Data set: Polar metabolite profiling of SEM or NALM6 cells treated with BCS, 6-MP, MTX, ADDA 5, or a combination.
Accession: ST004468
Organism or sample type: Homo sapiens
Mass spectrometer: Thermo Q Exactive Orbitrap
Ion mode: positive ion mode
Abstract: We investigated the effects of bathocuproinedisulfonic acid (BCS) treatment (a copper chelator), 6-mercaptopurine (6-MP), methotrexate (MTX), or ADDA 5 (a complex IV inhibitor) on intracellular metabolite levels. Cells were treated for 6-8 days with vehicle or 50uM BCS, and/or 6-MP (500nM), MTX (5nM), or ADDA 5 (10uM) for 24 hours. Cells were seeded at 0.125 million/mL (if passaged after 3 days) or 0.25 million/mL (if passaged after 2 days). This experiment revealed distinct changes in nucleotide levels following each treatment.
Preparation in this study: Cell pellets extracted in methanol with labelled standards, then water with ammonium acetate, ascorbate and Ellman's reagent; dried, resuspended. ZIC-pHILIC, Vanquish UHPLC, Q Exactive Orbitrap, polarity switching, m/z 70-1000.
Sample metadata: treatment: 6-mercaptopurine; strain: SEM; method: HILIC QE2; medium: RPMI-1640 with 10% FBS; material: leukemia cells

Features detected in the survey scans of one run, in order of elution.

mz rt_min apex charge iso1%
981.739 18.71 1.9e5 - -
140.971 18.71 1.7e5 - -
249.964 18.71 1.6e5 - -
266.172 18.71 1.4e5 - -
72.757 18.71 1.2e5 - -
274.894 18.73 1.1e6 - -
780.801 18.73 1.0e6 - -
234.905 18.73 1.0e6 - -
656.801 18.73 8.7e5 - -
727.819 18.73 8.6e5 - -
875.774 18.73 8.0e5 1 31
610.864 18.73 7.7e5 - -
932.702 18.73 6.3e5 - -
128.942 18.73 5.2e5 - -
340.898 18.73 4.5e5 - -
897.755 18.73 4.4e5 - -
699.795 18.73 4.3e5 1 68
572.850 18.73 3.8e5 - -
528.854 18.73 3.7e5 - -
877.746 18.73 3.5e5 - -
447.347 18.73 3.4e5 - -
128.966 18.73 3.2e5 - -
544.798 18.73 2.9e5 - -
885.795 18.73 2.8e5 - -
572.822 18.73 2.8e5 - -
719.303 18.73 2.7e5 - -
77.643 18.73 2.3e5 - -
781.302 18.73 2.2e5 - -
594.831 18.73 1.9e5 - -
80.085 18.73 1.8e5 - -
70.315 18.73 1.7e5 - -
82.089 18.73 1.4e5 - -
95.217 18.73 1.2e5 - -
623.828 18.75 1.1e6 - -
749.800 18.75 1.1e6 - -
864.783 18.75 1.1e6 1 19
643.837 18.75 9.4e5 - -
550.838 18.75 9.1e5 - -
791.792 18.75 9.1e5 - -
833.784 18.75 9.0e5 - -
